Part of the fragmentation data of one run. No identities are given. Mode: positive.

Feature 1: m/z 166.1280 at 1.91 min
over 50% at m/z 94.0673, 108.0840.
10 to 50% at m/z 79.0571, 80.0541, 93.0604, 95.0726, 96.0832, 122.1004.
up to 10% at m/z 123.1070, 152.0632.

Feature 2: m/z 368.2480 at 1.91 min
over 50% at m/z 186.1329.
10 to 50% at m/z 79.0576, 91.0571, 95.0905, 105.0737, 115.0577, 129.0714, 171.1105, 173.1225, 228.1432.

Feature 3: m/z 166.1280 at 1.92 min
over 50% at m/z 94.0682, 108.0841.
10 to 50% at m/z 79.0566, 80.0526, 81.0591, 93.0604, 95.0746, 96.0844, 122.0997.
up to 10% at m/z 107.0767.

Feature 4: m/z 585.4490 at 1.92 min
over 50% at m/z 124.1020, 139.1263.
10 to 50% at m/z 123.0937, 182.1228.
up to 10% at m/z 105.0735, 107.0877, 119.0886, 125.1059, 136.1169, 140.1286.

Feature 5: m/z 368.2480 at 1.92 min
over 50% at m/z 186.1299.
10 to 50% at m/z 91.0576, 95.0900, 105.0746, 115.0607, 119.0893, 129.0709, 131.0905, 173.1257, 228.1420.

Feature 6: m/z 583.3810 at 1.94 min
over 50% at m/z 124.1033, 139.1264, 182.1209.
10 to 50% at m/z 70.0681, 105.0728, 119.0885, 145.1033, 157.1039, 183.1224, 253.1648.

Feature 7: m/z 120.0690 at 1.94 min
over 50% at m/z 94.0676, 106.0689, 107.0763.
10 to 50% at m/z 65.0431, 77.0441, 78.0409, 79.0572, 80.0532, 92.0534, 103.0585.

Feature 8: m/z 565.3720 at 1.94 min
over 50% at m/z 119.0883, 136.1160, 143.0906, 147.1202, 157.1062, 182.1165, 212.1136, 225.1636, 235.1517, 451.3042.

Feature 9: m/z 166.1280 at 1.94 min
over 50% at m/z 94.0683, 108.0842.
10 to 50% at m/z 79.0571, 80.0534, 93.0601, 95.0741, 96.0845, 122.1000, 123.1063.
up to 10% at m/z 81.0611.

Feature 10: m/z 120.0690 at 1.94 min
over 50% at m/z 94.0678, 106.0682.
10 to 50% at m/z 77.0416, 79.0591, 91.0576, 92.0531, 93.0607, 107.0779, 108.0840.
up to 10% at m/z 78.0338.

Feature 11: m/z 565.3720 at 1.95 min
over 50% at m/z 182.1224, 214.1269, 225.1720.
10 to 50% at m/z 91.0579, 117.0738, 155.0890, 157.1033, 162.0901, 174.0944, 181.1049.

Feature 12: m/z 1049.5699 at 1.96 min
over 50% at m/z 212.2404.
10 to 50% at m/z 136.0792, 275.1083, 278.1217, 355.3066, 368.2964, 424.3229, 469.3469, 520.3580, 1015.5128.

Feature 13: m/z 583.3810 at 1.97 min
over 50% at m/z 124.1032, 139.1267, 407.2275.
10 to 50% at m/z 105.0727, 136.1144, 145.1046, 182.1219, 183.1204, 198.0417, 408.2314.

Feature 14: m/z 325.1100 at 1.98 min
over 50% at m/z 167.0648, 182.0000, 209.8790.
10 to 50% at m/z 102.0585, 137.0206, 141.9819, 179.0651, 195.0096, 227.8882, 279.1051.

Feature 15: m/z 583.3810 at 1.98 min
over 50% at m/z 124.1029, 139.1267, 182.1205.
10 to 50% at m/z 105.0728, 145.1050, 157.1054, 183.1231, 198.0417, 407.2281, 408.2278.

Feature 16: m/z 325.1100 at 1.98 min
over 50% at m/z 167.0657, 209.8756.
10 to 50% at m/z 74.0622, 102.0573, 137.0210, 140.0553, 141.9809, 182.0021, 195.0084, 227.8902.

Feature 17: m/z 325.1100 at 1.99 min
over 50% at m/z 167.0646, 209.8776.
10 to 50% at m/z 102.0578, 137.0206, 141.9818, 165.0505, 179.0649, 181.9991, 195.0126, 227.8911.

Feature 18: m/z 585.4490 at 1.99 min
over 50% at m/z 124.1030, 139.1266.
10 to 50% at m/z 140.1274.
up to 10% at m/z 122.0987, 123.0952, 125.1054, 140.1107, 145.1033, 157.1051, 182.1230.

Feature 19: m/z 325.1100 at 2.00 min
over 50% at m/z 167.0654, 209.8790.
10 to 50% at m/z 74.0637, 91.0553, 93.0715, 102.0600, 120.0714, 140.0513, 185.0725, 195.0093.

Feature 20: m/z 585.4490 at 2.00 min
over 50% at m/z 124.1020, 139.1266.
10 to 50% at m/z 122.1010, 140.1101.
up to 10% at m/z 97.0793, 111.0948, 123.0968, 137.1129, 140.1307, 182.1225.

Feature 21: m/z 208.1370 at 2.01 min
over 50% at m/z 94.0683, 96.0837, 108.0843, 122.0997, 123.1070, 166.1269.
10 to 50% at m/z 80.0531, 95.0755, 124.1145, 148.1158.

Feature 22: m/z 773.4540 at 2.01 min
over 50% at m/z 185.1324.
10 to 50% at m/z 70.0669, 115.0891, 136.0794, 140.1099, 226.1247, 296.1632, 534.3968.
up to 10% at m/z 86.0996, 249.1633.

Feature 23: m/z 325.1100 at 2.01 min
over 50% at m/z 74.0621, 167.0634, 209.8784.
10 to 50% at m/z 79.0564, 93.0721, 102.0585, 121.1053, 140.0526, 168.0674, 185.0766.

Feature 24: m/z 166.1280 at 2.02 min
over 50% at m/z 94.0682, 108.0838.
10 to 50% at m/z 80.0525, 81.0615, 93.0606, 95.0755, 122.1008, 123.1062.
up to 10% at m/z 79.0582, 96.0845.

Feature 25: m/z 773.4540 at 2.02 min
over 50% at m/z 185.1330.
10 to 50% at m/z 70.0695, 115.0902, 136.0800, 140.1102, 183.1547, 226.1239, 296.1641.
up to 10% at m/z 86.0983, 198.1274.

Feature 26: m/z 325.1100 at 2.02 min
over 50% at m/z 167.0645, 209.8772.
10 to 50% at m/z 74.0624, 93.0708, 102.0581, 120.0676, 137.0208, 185.0773, 195.0118, 227.8892.

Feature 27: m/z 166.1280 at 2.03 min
over 50% at m/z 94.0682, 108.0840, 122.0995.
10 to 50% at m/z 80.0533, 93.0628, 96.0834, 109.0862, 123.1049, 139.0580, 163.0544.

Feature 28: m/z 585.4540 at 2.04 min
over 50% at m/z 124.1027, 139.1261.
10 to 50% at m/z 140.1311.
up to 10% at m/z 97.0789, 111.0903, 122.0974, 123.0959, 125.1059, 140.1116, 162.1281.

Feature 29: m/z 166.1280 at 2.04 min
over 50% at m/z 94.0685, 108.0839, 122.1000.
10 to 50% at m/z 77.0416, 80.0548, 93.0607, 95.0749, 96.0838, 123.1043, 152.0646.

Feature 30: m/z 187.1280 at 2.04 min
over 50% at m/z 130.0685, 131.0738, 187.1275.
10 to 50% at m/z 103.0579, 105.0734, 144.0847, 145.0843, 146.0971, 171.0953, 172.1034.

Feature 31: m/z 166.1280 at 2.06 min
over 50% at m/z 94.0687, 108.0841.
10 to 50% at m/z 80.0531, 93.0609, 95.0740, 107.0743, 115.0582, 122.1002, 127.0569, 152.0659.

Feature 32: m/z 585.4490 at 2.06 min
over 50% at m/z 124.1023, 139.1268.
10 to 50% at m/z 140.1287.
up to 10% at m/z 119.0901, 122.0967, 123.0951, 125.1077, 140.1086, 182.1190, 184.1287.

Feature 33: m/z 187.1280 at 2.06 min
over 50% at m/z 130.0686, 187.1279.
10 to 50% at m/z 103.0575, 105.0733, 131.0726, 145.0828, 146.0957, 157.0797, 171.0959, 172.1037.

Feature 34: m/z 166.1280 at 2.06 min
over 50% at m/z 94.0681, 108.0843.
10 to 50% at m/z 77.0413, 80.0537, 93.0600, 95.0740, 96.0837, 122.1001, 139.0587, 164.0629.

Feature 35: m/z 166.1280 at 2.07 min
over 50% at m/z 94.0674, 108.0833.
10 to 50% at m/z 80.0550, 93.0612, 96.0843, 115.0579, 122.0974, 123.1079, 152.0659, 164.0707.

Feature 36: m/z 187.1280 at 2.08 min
over 50% at m/z 130.0701, 187.1281.
10 to 50% at m/z 77.0416, 103.0559, 105.0727, 131.0722, 144.0863, 146.1012, 171.0960, 172.1022.

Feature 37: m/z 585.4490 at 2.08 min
over 50% at m/z 124.1028, 139.1267.
10 to 50% at m/z 123.0949, 140.1120.
up to 10% at m/z 93.0711, 105.0719, 111.0963, 122.0957, 140.1298, 143.0861.

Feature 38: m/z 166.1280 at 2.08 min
over 50% at m/z 94.0677, 108.0832, 122.0995.
10 to 50% at m/z 80.0531, 92.0530, 93.0606, 95.0754, 96.0753, 115.0573, 139.0551.

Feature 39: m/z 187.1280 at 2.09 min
over 50% at m/z 105.0719, 130.0682, 131.0736, 187.1270.
10 to 50% at m/z 91.0575, 103.0557, 145.0834, 146.0981, 171.0971, 172.1005.

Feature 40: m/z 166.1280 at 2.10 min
over 50% at m/z 94.0690, 108.0846, 122.0997.
10 to 50% at m/z 80.0513, 93.0581, 96.0813, 115.0567, 152.0684, 163.0592, 164.0655.

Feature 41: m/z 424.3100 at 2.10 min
over 50% at m/z 311.2251, 424.3090.
10 to 50% at m/z 111.0500, 161.0989, 181.1044, 195.1122, 223.0094, 245.1090, 266.9779, 292.2280.

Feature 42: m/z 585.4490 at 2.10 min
over 50% at m/z 124.1029, 139.1267.
10 to 50% at m/z 123.0967.
up to 10% at m/z 119.0882, 122.1013, 140.1319, 145.1063, 182.1220, 183.1214, 248.1490.

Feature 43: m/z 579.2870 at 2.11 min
over 50% at m/z 335.1659, 432.2180.
10 to 50% at m/z 70.0681, 119.0905, 136.1158, 182.1226, 235.1122, 382.1786, 433.2224, 579.2917.

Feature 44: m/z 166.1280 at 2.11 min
over 50% at m/z 94.0679, 108.0837.
10 to 50% at m/z 79.0561, 80.0519, 92.0500, 93.0599, 96.0848, 115.0568, 122.0979, 152.0669.

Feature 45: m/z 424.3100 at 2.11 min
over 50% at m/z 311.2257, 424.3109.
10 to 50% at m/z 118.0749, 124.0236, 148.1151, 167.0588, 183.1206, 199.1229, 292.2304, 293.2055.

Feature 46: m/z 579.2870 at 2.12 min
over 50% at m/z 182.1208, 335.1631, 432.2179.
10 to 50% at m/z 70.0681, 136.1145, 143.0903, 223.1505, 235.1087, 382.1823, 579.2906.

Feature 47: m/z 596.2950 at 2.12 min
over 50% at m/z 407.2247.
10 to 50% at m/z 212.0577, 408.2285.
up to 10% at m/z 145.1042, 182.1209, 213.0595, 217.1248, 363.1961.

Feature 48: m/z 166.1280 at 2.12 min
over 50% at m/z 94.0687, 108.0838.
10 to 50% at m/z 79.0564, 80.0526, 93.0601, 95.0734, 96.0847, 122.1016, 152.0655, 164.0621.

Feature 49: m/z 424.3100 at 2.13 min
over 50% at m/z 311.2264, 424.3048.
10 to 50% at m/z 154.0900, 167.0632, 198.2262, 244.1057, 293.2200, 312.2318, 364.2631, 365.2496.

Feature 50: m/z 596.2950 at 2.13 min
over 50% at m/z 407.2258.
10 to 50% at m/z 212.0577, 408.2298.
up to 10% at m/z 112.0415, 141.0206, 182.1216, 213.0600, 363.1983, 364.2006, 409.2317.

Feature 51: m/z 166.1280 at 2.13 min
over 50% at m/z 94.0684, 108.0838, 122.1010.
10 to 50% at m/z 77.0413, 79.0603, 80.0519, 93.0583, 95.0739, 96.0828, 152.0642.

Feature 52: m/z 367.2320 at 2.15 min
over 50% at m/z 91.0575, 105.0729, 117.0726, 129.0730.
10 to 50% at m/z 79.0574, 128.0642, 131.0890, 141.0742, 155.0885, 167.0900.

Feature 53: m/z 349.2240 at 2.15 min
over 50% at m/z 91.0570, 128.0636, 129.0737, 141.0728, 153.0718, 155.0897, 167.0887, 181.1054.
10 to 50% at m/z 169.1040, 179.0884.

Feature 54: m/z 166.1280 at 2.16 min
over 50% at m/z 94.0680, 108.0827, 122.1003.
10 to 50% at m/z 80.0525, 93.0620, 95.0742, 96.0840, 115.0568, 152.0645, 164.0666.

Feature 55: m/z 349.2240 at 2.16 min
over 50% at m/z 91.0570, 128.0655, 129.0733, 141.0735, 153.0736, 155.0888, 165.0742, 167.0890, 179.0887, 181.1062.

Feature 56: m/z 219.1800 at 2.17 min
over 50% at m/z 91.0570, 105.0735, 119.0885, 133.1045, 145.1040, 203.1466.
10 to 50% at m/z 79.0570, 115.0575, 117.0708, 121.1051.

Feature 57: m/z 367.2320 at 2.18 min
over 50% at m/z 91.0571, 105.0733, 117.0738, 129.0728, 131.0884, 141.0732.
10 to 50% at m/z 128.0654, 143.0884, 155.0893, 167.0891.

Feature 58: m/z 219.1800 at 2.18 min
over 50% at m/z 91.0573, 105.0730, 119.0883, 121.1037, 133.1047, 145.1045, 203.1469.
10 to 50% at m/z 117.0725, 131.0872, 173.0983.

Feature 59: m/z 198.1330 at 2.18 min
over 50% at m/z 91.0575.
10 to 50% at m/z 86.0638, 115.0595, 127.0584, 128.0662, 129.0726, 138.9583, 143.0753, 153.0694, 155.0719.

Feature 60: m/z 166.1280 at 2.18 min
over 50% at m/z 94.0686, 108.0839.
10 to 50% at m/z 79.0574, 80.0528, 81.0599, 93.0603, 95.0727, 122.1001, 123.1055, 164.0632.

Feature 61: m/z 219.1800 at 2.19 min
over 50% at m/z 91.0566, 105.0718, 119.0891, 133.1046, 203.1462.
10 to 50% at m/z 117.0736, 121.1027, 129.0718, 145.1062, 219.1795.

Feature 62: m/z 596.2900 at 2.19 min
over 50% at m/z 212.0574, 407.2255.
10 to 50% at m/z 408.2294.
up to 10% at m/z 164.1135, 182.1213, 213.0639, 217.1271, 241.0892, 363.2005, 409.2313.

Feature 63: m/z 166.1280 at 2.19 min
over 50% at m/z 94.0681, 108.0837.
10 to 50% at m/z 79.0571, 80.0529, 81.0608, 93.0598, 95.0748, 96.0844, 122.0994, 123.1060.

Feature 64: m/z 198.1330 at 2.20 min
over 50% at m/z 91.0573.
10 to 50% at m/z 80.0489, 115.0582, 120.9549, 121.0845, 125.0346, 128.0656, 154.0731, 167.0908, 182.1015.

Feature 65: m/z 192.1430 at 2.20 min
over 50% at m/z 120.0840, 134.0999.
10 to 50% at m/z 91.0571, 106.0684, 107.0768, 118.0692, 119.0762, 121.0911, 122.1000, 148.1155.

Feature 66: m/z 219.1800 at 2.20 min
over 50% at m/z 91.0572, 105.0737, 115.0572, 119.0893, 121.1038, 133.1045, 203.1474.
10 to 50% at m/z 79.0572, 145.1038, 219.1761.

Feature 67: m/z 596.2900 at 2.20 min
over 50% at m/z 407.2255.
10 to 50% at m/z 212.0585, 363.1977, 408.2306.
up to 10% at m/z 135.0827, 181.1027, 182.1209, 207.1220, 213.0675, 217.1225.

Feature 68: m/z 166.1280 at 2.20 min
over 50% at m/z 94.0682, 108.0835.
10 to 50% at m/z 79.0573, 80.0528, 81.0596, 93.0606, 95.0741, 96.0834, 122.0997, 123.1056.

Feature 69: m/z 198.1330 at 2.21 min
over 50% at m/z 91.0555, 128.0635.
10 to 50% at m/z 92.0574, 127.0593, 129.0726, 138.9540, 142.0794, 143.0899, 157.1077, 170.1048.

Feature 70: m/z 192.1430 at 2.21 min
over 50% at m/z 120.0840, 134.1000.
10 to 50% at m/z 106.0688, 107.0764, 118.0678, 119.0746, 121.0906, 122.0996, 148.1164.
up to 10% at m/z 135.1034.

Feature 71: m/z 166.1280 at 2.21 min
over 50% at m/z 94.0684, 108.0841, 122.0997.
10 to 50% at m/z 93.0613, 95.0746, 123.1054.
up to 10% at m/z 80.0537, 92.0539, 96.0825, 107.0754.

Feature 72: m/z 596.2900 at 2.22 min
over 50% at m/z 407.2273.
10 to 50% at m/z 212.0589, 408.2295.
up to 10% at m/z 70.0685, 105.0732, 136.1153, 141.0179, 157.1024, 171.1210, 182.1216.

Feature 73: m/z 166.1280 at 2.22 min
over 50% at m/z 94.0682, 108.0841.
10 to 50% at m/z 79.0575, 80.0533, 93.0608, 95.0744, 96.0837, 122.0994, 123.1068.
up to 10% at m/z 81.0592.

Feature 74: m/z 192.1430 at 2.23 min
over 50% at m/z 120.0842, 134.0998.
10 to 50% at m/z 91.0571, 106.0679, 107.0769, 118.0679, 121.0903, 122.0994, 148.1156.
up to 10% at m/z 135.1030.

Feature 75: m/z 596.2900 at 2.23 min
over 50% at m/z 407.2266.
10 to 50% at m/z 119.0868, 181.1053, 182.1232, 212.0561, 363.1974, 408.2336.
up to 10% at m/z 91.0545, 105.0734, 209.1377.

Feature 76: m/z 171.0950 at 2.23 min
over 50% at m/z 103.0579, 104.0515, 115.0573, 171.0974.
10 to 50% at m/z 77.0417, 116.0522, 130.0701, 142.0684, 143.0790, 158.0990.

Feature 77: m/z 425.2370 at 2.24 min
over 50% at m/z 259.0974, 425.2372.
10 to 50% at m/z 95.0891, 105.0745, 149.0623, 407.2170.
up to 10% at m/z 210.9988, 246.1293, 249.0254, 305.0870.

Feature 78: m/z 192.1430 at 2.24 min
over 50% at m/z 120.0840, 134.0997.
10 to 50% at m/z 106.0688, 107.0746, 121.0909, 122.0994, 148.1159.
up to 10% at m/z 118.0686, 119.0766, 135.1039.

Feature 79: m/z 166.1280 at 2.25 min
over 50% at m/z 94.0678, 108.0842.
10 to 50% at m/z 80.0527, 93.0606, 95.0746, 96.0833, 122.0998, 123.1051.
up to 10% at m/z 77.0411, 79.0567.

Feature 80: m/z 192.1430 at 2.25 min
over 50% at m/z 120.0840, 134.1000.
10 to 50% at m/z 91.0574, 106.0691, 107.0756, 118.0693, 121.0901, 122.0988, 135.1064, 148.1160.

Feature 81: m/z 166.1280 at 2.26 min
over 50% at m/z 94.0680, 108.0835.
10 to 50% at m/z 80.0536, 93.0606, 95.0746, 96.0829, 115.0571, 122.0999, 123.1076, 152.0653.

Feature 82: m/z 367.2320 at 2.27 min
over 50% at m/z 91.0575, 105.0731, 117.0729, 128.0653, 129.0725, 131.0880, 141.0733, 155.0886.
10 to 50% at m/z 143.0889, 167.0893.

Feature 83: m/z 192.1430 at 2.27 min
over 50% at m/z 120.0835, 134.0998.
10 to 50% at m/z 106.0689, 107.0761, 118.0701, 121.0916, 148.1158, 151.0591, 152.0647, 165.0740.

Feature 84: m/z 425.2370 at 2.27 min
over 50% at m/z 259.0993, 425.2351.
10 to 50% at m/z 407.2250.
up to 10% at m/z 149.0602, 217.1266, 245.1215, 246.1259, 259.1374, 260.1031, 313.1850.

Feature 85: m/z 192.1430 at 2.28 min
over 50% at m/z 120.0835, 134.1003.
10 to 50% at m/z 106.0690, 107.0769, 121.0911, 135.1039, 151.0587, 152.0656, 165.0732, 178.0841.

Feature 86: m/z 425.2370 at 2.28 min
over 50% at m/z 259.0986, 425.2360.
10 to 50% at m/z 407.2243.
up to 10% at m/z 149.0591, 246.1251, 259.1348, 260.1023, 313.1818, 389.2126, 408.2300.

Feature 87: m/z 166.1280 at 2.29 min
over 50% at m/z 94.0679, 108.0838, 115.0575, 152.0657.
10 to 50% at m/z 122.1003, 128.0643, 139.0591, 141.0729, 153.0731, 164.0666.

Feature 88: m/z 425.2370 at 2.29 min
over 50% at m/z 259.0992, 425.2373.
10 to 50% at m/z 407.2243.
up to 10% at m/z 149.0614, 163.0426, 217.1248, 245.1190, 259.1381, 260.1030, 313.1795.

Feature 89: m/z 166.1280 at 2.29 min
over 50% at m/z 94.0683, 115.0568, 152.0661.
10 to 50% at m/z 108.0842, 122.0994, 139.0591, 141.0739, 151.0575, 153.0723, 164.0654.

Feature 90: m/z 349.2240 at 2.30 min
over 50% at m/z 91.0574, 128.0650, 129.0731, 141.0739, 153.0739, 155.0892, 165.0740, 167.0895, 169.1046, 181.1056.

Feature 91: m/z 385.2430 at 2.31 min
over 50% at m/z 91.0572, 117.0728, 129.0731, 131.0890.
10 to 50% at m/z 97.1044, 105.0726, 115.0582, 128.0650, 141.0731, 155.0887.

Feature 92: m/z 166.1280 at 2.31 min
over 50% at m/z 94.0670, 108.0832, 152.0658.
10 to 50% at m/z 80.0525, 115.0574, 122.0992, 127.0583, 141.0725, 153.0731, 164.0656.

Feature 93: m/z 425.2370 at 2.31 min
over 50% at m/z 259.1001, 425.2364.
10 to 50% at m/z 407.2271.
up to 10% at m/z 91.0591, 129.0724, 149.0612, 163.0441, 241.0912, 260.1032, 313.1815.

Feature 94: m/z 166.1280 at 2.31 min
over 50% at m/z 94.0679, 108.0848, 115.0576, 152.0666, 164.0638.
10 to 50% at m/z 127.0569, 128.0627, 139.0569, 141.0745, 153.0727.

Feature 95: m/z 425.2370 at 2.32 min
over 50% at m/z 425.2349.
10 to 50% at m/z 259.0978, 407.2243.
up to 10% at m/z 149.0608, 163.0774, 245.1185, 246.1260, 260.1004, 313.1782, 408.2278.

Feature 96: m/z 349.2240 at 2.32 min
over 50% at m/z 91.0573, 128.0659, 129.0727, 141.0739, 153.0726, 155.0896, 165.0736, 167.0889, 181.1048.
10 to 50% at m/z 169.1052.

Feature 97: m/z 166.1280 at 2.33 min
over 50% at m/z 94.0689, 108.0843, 122.1010, 152.0639.
10 to 50% at m/z 93.0611, 96.0827, 115.0578, 139.0563, 153.0699, 164.0662.

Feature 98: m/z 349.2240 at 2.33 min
over 50% at m/z 129.0732, 141.0736, 155.0879, 165.0740, 167.0891, 181.1046.
10 to 50% at m/z 128.0639, 153.0727, 169.1038, 179.0903.

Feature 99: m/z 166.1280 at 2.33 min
over 50% at m/z 94.0680, 108.0852, 152.0659.
10 to 50% at m/z 79.0573, 80.0531, 93.0612, 115.0562, 122.0998, 123.1063, 139.0578.

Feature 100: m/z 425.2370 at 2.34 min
over 50% at m/z 259.0979, 425.2361.
up to 10% at m/z 136.0701, 137.0716, 215.1233, 245.1202, 260.1043, 313.1795, 407.2222, 408.2253.

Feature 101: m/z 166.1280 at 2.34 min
over 50% at m/z 94.0676, 108.0836.
10 to 50% at m/z 79.0557, 80.0531, 93.0630, 95.0768, 109.0876, 115.0568, 122.0994, 152.0633.

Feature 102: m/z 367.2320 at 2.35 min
over 50% at m/z 91.0571, 105.0731, 117.0725, 129.0726, 131.0881, 155.0894, 167.0899.
10 to 50% at m/z 128.0649, 141.0743, 143.0899.

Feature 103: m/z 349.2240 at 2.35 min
over 50% at m/z 91.0563, 129.0731, 141.0724, 155.0874, 167.0885.
10 to 50% at m/z 105.0720, 153.0744, 169.1062, 179.0888, 181.1038.

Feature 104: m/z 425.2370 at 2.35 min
over 50% at m/z 259.0989, 425.2374.
10 to 50% at m/z 149.0573, 215.1225, 260.1046, 407.2233.
up to 10% at m/z 120.0846, 132.1029, 216.1295, 246.1155.

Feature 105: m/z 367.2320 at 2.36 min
over 50% at m/z 79.0570, 91.0564, 105.0730, 129.0729, 141.0739, 143.0876.
10 to 50% at m/z 115.0564, 117.0737, 131.0896, 155.0870.

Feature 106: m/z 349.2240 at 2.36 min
over 50% at m/z 91.0587, 129.0721, 141.0705, 155.0886, 165.0737, 167.0894, 181.1037.
10 to 50% at m/z 143.0857, 153.0740, 168.0939.

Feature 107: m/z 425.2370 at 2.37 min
over 50% at m/z 215.1186, 259.1006, 425.2363.
10 to 50% at m/z 143.0865, 149.0601, 149.0710, 226.9777, 313.1798, 331.1845, 407.2354.

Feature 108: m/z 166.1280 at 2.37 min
over 50% at m/z 94.0676, 108.0838.
10 to 50% at m/z 80.0525, 81.0601, 93.0630, 95.0702, 96.0840, 107.0766, 115.0582, 122.0996.

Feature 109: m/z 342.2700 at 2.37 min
over 50% at m/z 74.0629, 102.0581, 120.0690.
10 to 50% at m/z 81.0732, 84.0471, 93.0743, 95.0889, 135.1178.
up to 10% at m/z 69.0729, 79.0580.

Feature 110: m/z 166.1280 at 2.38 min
over 50% at m/z 94.0691, 108.0832, 122.0995.
10 to 50% at m/z 79.0565, 80.0528, 93.0601, 95.0739, 96.0829, 123.1056, 152.0658.

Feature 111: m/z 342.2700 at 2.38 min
over 50% at m/z 74.0633, 102.0581, 120.0685.
10 to 50% at m/z 79.0571, 81.0733, 84.0459, 91.0576, 93.0725, 95.0890.
up to 10% at m/z 109.1040.

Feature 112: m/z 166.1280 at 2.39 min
over 50% at m/z 94.0679, 108.0841.
10 to 50% at m/z 80.0514, 81.0604, 93.0604, 96.0835, 109.0881, 122.0989, 153.0693, 164.0651.

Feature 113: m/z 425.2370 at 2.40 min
over 50% at m/z 148.1147, 425.2351.
10 to 50% at m/z 81.0743, 133.0989, 142.0781, 210.1146, 215.1212, 226.9782, 231.1185, 259.0995.

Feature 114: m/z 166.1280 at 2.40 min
over 50% at m/z 94.0683, 108.0835.
10 to 50% at m/z 80.0535, 93.0615, 95.0703, 96.0828, 122.0998, 123.1059, 127.0571, 164.0687.

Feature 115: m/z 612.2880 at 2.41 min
over 50% at m/z 407.2260.
10 to 50% at m/z 228.0535, 408.2290.
up to 10% at m/z 217.1261, 241.0891, 409.2305.

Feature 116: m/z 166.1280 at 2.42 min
over 50% at m/z 94.0683, 108.0827.
10 to 50% at m/z 77.0408, 80.0524, 93.0600, 95.0748, 115.0511, 122.0991, 139.0590, 152.0636.

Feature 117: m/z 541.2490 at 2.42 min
over 50% at m/z 229.0900, 423.2218, 541.2464.
10 to 50% at m/z 141.0193, 197.1363, 257.0841, 328.1692, 347.1110, 497.2250, 523.2378.

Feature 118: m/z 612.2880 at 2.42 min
over 50% at m/z 407.2260.
10 to 50% at m/z 228.0523, 408.2323.
up to 10% at m/z 105.0716, 217.1279, 241.0862, 409.2339.
